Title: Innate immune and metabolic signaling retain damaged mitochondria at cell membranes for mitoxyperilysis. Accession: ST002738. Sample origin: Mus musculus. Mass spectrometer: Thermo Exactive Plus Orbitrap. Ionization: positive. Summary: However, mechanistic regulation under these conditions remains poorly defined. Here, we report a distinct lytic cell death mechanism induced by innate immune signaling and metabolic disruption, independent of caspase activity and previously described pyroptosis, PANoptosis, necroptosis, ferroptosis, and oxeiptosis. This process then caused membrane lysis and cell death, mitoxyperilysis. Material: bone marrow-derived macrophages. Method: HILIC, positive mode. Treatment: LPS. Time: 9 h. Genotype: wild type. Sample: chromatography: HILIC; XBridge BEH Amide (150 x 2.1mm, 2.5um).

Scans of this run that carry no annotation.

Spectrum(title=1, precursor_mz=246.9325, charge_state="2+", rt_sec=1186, x=[82.945,104.992,164.930,186.912], I=[205,102,999,98])

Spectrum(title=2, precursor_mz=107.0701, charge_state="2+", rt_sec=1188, x=[63.044,89.060,91.623], I=[61,999,187])

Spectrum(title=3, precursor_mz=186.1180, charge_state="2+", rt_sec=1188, x=[124.938,186.118], I=[999,164])

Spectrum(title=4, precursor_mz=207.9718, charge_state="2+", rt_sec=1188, x=[62.982,106.024,148.935,164.930,165.139,207.972], I=[67,470,384,224,999,751])

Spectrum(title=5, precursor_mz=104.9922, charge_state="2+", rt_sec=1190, x=[54.302,56.848,63.649,68.664,69.102,74.168,85.377,90.765,91.622,104.992], I=[696,655,648,741,723,772,791,828,999,933])

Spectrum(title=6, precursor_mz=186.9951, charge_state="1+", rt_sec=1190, x=[104.992], I=[999])

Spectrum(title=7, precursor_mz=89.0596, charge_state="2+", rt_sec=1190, x=[58.029,59.254,63.284,69.863,72.044,72.081,72.199,72.525,72.937,74.721,75.331,75.689,77.999,83.184,87.004,89.060,90.588,91.622,94.020,109.424,109.803], I=[46,21,21,21,55,32,19,23,36,19,21,21,23,21,100,999,19,32,22,20,21])

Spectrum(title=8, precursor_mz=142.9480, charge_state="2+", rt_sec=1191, x=[70.958,72.081,72.937,90.948,109.101,124.938,125.107,132.958,142.948,150.969], I=[47,68,60,41,46,999,55,62,673,98])

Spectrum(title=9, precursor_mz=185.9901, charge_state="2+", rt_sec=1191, x=[124.938], I=[999])

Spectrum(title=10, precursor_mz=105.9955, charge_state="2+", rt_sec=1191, x=[50.907,55.315,57.479,60.045,64.927,71.431,72.044,80.318,82.814,83.871,88.039,88.759,94.596], I=[47,49,55,999,390,64,949,57,47,57,70,47,55])

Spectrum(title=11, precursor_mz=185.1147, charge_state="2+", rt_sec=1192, x=[50.534,51.736,53.565,57.372,87.100,107.328,113.175,125.000,126.003,172.219,174.947,185.115], I=[7,7,7,8,45,9,9,12,12,10,11,999])

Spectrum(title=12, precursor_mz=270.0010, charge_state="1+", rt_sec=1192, x=[104.992,105.996], I=[999,488])

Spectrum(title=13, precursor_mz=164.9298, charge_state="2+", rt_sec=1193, x=[62.982,120.081,122.096,148.112,164.930], I=[417,50,18,29,999])

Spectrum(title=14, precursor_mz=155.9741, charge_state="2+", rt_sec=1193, x=[58.065,70.958,72.937,88.968,90.948,110.071,111.984,129.995,132.958,150.969,155.974,173.985], I=[51,356,81,103,58,304,413,92,999,967,103,72])

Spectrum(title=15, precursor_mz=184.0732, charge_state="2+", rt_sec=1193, x=[60.081,86.096,125.000,184.073], I=[124,592,403,999])

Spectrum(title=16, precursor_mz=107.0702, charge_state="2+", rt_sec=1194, x=[63.044,89.060], I=[46,999])

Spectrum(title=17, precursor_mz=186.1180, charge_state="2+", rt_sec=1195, x=[124.938,186.118], I=[999,165])

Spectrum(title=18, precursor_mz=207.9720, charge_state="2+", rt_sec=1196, x=[62.982,106.024,148.935,164.930,165.139,207.972], I=[41,382,291,186,999,548])

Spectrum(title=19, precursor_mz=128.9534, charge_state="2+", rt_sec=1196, x=[62.982,84.081,111.092,112.112,128.954], I=[236,24,20,14,999])

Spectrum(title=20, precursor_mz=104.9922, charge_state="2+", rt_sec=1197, x=[50.222,55.033,58.797,60.719,61.748,63.570,73.895,85.158,91.622,104.992,119.103,120.057,124.415], I=[404,469,435,457,445,492,568,436,999,622,636,476,530])

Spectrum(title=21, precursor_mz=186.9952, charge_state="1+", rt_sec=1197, x=[104.992], I=[999])

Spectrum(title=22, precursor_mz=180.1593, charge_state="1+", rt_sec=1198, x=[70.065,137.107,162.092,163.123], I=[123,999,123,569])

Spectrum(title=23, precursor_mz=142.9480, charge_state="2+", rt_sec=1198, x=[70.958,72.081,72.937,90.948,124.938,125.107,132.958,142.948,150.969], I=[68,48,76,69,999,69,100,668,128])

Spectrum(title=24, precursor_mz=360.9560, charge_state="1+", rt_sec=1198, x=[104.992,129.018], I=[999,48])

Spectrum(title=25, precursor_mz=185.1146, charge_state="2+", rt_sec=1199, x=[59.250,61.084,69.207,74.248,80.053,87.100,88.750,94.239,103.363,115.678,119.307,125.000,126.003,134.156,141.576,149.706,155.413,173.342,179.945,185.115,198.893], I=[7,13,8,8,8,175,9,10,8,8,8,90,42,9,8,10,9,8,10,999,10])

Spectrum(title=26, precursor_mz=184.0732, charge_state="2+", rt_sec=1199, x=[60.081,86.096,125.000,184.073], I=[125,544,384,999])

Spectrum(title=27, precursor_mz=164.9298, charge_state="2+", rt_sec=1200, x=[62.982,120.081,122.096,142.035,148.112,164.930], I=[383,68,21,22,38,999])

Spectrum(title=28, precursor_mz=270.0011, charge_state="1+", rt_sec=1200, x=[104.992,105.996], I=[999,490])

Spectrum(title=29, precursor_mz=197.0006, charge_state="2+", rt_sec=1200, x=[70.958,88.968,111.984,113.964,129.995,132.958,150.969,155.974,171.000,173.985], I=[143,66,709,45,221,692,999,836,43,729])

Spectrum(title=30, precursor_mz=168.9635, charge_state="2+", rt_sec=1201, x=[67.054,72.081,81.070,85.028,85.945,90.234,95.085,98.096,109.065,109.101,111.044,123.080,123.117,124.112,126.128,145.967,151.048,151.131,152.032,163.977,168.964,181.988], I=[26,139,174,96,27,23,22,36,250,30,28,98,41,263,105,50,51,26,23,93,999,27])

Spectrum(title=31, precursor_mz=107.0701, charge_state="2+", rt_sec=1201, x=[63.044,89.060], I=[46,999])

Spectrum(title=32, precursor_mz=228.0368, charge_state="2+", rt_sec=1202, x=[86.096,104.992,124.938,168.964], I=[145,54,81,999])

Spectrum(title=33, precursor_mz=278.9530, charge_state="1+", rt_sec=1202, x=[104.992], I=[999])

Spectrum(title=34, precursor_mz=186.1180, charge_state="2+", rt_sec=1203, x=[86.096,124.938,127.004,167.980,186.118], I=[69,999,51,40,186])

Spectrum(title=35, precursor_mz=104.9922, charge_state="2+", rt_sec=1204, x=[54.646,57.616,63.904,64.026,65.158,69.734,69.815,79.020,91.622,92.870,93.758,96.403,117.249,119.094], I=[383,406,434,394,465,535,428,421,999,458,508,578,530,522])

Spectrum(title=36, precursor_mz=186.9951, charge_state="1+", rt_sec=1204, x=[104.992], I=[999])

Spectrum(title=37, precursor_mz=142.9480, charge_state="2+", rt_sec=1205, x=[55.054,57.070,58.073,70.958,72.081,72.937,90.948,124.938,125.107,132.958,142.948,150.969], I=[59,47,55,87,67,79,77,999,97,126,619,114])

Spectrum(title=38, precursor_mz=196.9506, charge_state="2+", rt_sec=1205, x=[70.958,88.968,111.984,129.995,132.958,150.969,155.974,173.985], I=[133,54,725,227,699,999,817,665])

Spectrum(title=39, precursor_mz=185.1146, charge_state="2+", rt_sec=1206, x=[60.081,61.084,61.718,66.278,74.542,87.100,87.526,91.622,105.111,115.810,125.000,126.003,132.782,134.746,138.680,140.408,140.635,141.139,177.420,185.115], I=[11,18,9,9,9,220,10,9,9,9,104,45,10,9,13,9,11,20,11,999])

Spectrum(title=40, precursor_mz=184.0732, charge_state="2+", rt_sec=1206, x=[60.081,86.096,125.000,184.073], I=[127,590,389,999])

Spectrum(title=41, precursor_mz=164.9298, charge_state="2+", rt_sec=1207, x=[62.982,96.081,119.019,120.081,122.096,124.112,142.035,148.112,150.115,164.930], I=[402,16,28,122,54,24,33,84,19,999])

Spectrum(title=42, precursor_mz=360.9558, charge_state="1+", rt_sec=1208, x=[104.992,129.018], I=[999,41])

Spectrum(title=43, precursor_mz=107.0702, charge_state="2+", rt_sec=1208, x=[63.044,89.060], I=[60,999])

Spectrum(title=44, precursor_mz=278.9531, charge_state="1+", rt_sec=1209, x=[104.992], I=[999])

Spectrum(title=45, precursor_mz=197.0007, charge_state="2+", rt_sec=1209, x=[70.958,88.968,111.984,114.947,129.995,132.958,150.969,155.974,173.985], I=[142,61,781,40,227,780,999,949,723])

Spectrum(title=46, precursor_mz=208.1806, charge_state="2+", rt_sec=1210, x=[106.024,148.935,164.930,165.139,208.181], I=[119,87,58,999,125])

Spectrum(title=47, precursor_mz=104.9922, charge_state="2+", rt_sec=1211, x=[53.310,53.462,54.437,56.442,66.124,67.077,74.370,75.442,75.509,75.829,80.462,86.850,89.232,89.515,92.822,107.721,114.539,116.585], I=[725,706,705,757,740,834,953,985,999,830,832,839,902,848,844,892,994,897])

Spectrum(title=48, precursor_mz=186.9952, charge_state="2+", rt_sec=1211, x=[104.992], I=[999])

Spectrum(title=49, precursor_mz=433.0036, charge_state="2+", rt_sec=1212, x=[104.992,186.995], I=[999,220])

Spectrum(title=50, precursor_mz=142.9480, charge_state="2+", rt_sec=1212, x=[55.055,57.070,70.958,72.081,72.937,83.085,88.968,90.948,124.938,125.107,132.958,142.948,150.969], I=[62,65,93,107,176,78,66,121,999,156,180,595,205])

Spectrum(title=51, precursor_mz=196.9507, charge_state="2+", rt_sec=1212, x=[70.958,88.968,111.984,129.995,132.958,150.969,155.974,173.985], I=[129,61,726,221,663,999,816,748])

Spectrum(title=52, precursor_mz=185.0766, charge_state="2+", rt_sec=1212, x=[60.081,61.084,87.100,125.000,126.003,141.139,185.077], I=[24,35,525,282,164,31,999])

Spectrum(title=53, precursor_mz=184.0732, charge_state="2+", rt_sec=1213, x=[60.081,86.096,125.000,184.073], I=[121,576,384,999])

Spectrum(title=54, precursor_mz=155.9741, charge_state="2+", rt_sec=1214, x=[70.958,72.937,88.968,110.071,111.984,129.995,132.958,150.969,155.974,173.985], I=[306,81,55,145,357,61,999,674,88,43])

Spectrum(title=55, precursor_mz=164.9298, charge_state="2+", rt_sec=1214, x=[62.982,94.065,96.081,110.097,119.019,120.081,122.096,124.112,137.107,142.035,148.112,150.115,164.930], I=[390,20,25,32,42,195,92,53,21,46,108,32,999])

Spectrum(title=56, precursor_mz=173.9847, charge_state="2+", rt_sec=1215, x=[70.065,70.958,72.937,88.968,90.948,111.984,113.964,129.995,131.974,132.958,149.985,150.969,155.974,173.985,191.995], I=[50,184,75,84,41,507,47,242,939,769,607,999,452,425,83])

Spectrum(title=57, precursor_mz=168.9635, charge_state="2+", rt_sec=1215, x=[55.055,67.054,72.081,81.070,85.028,85.945,95.085,98.096,103.956,109.065,109.101,111.044,123.080,123.117,124.112,124.938,126.128,127.075,145.967,151.048,163.977,168.964], I=[43,43,250,266,81,81,83,205,50,362,62,53,202,61,451,67,188,42,217,82,344,999])

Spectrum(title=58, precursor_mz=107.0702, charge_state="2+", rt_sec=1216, x=[63.044,89.060], I=[154,999])

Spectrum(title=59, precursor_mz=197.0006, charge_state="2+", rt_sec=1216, x=[70.958,88.968,111.984,113.964,114.947,129.995,132.958,150.969,155.974,173.985], I=[173,65,841,40,45,237,846,999,974,723])

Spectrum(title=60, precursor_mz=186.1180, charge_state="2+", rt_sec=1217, x=[60.081,86.096,124.938,127.004,138.055,186.118], I=[44,213,999,131,65,265])

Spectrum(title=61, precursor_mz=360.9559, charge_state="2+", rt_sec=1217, x=[104.992,129.018,296.880], I=[999,224,55])

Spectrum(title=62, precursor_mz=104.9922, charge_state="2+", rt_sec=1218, x=[51.253,51.842,56.947,59.854,61.336,61.873,62.895,63.607,66.941,72.336,80.761,84.361,114.016], I=[655,683,789,738,741,729,756,673,933,865,719,947,999])

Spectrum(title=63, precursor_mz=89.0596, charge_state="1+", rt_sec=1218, x=[51.013,58.029,58.065,62.087,68.003,72.044,72.081,72.937,87.004,89.060], I=[20,22,18,23,20,58,39,21,29,999])
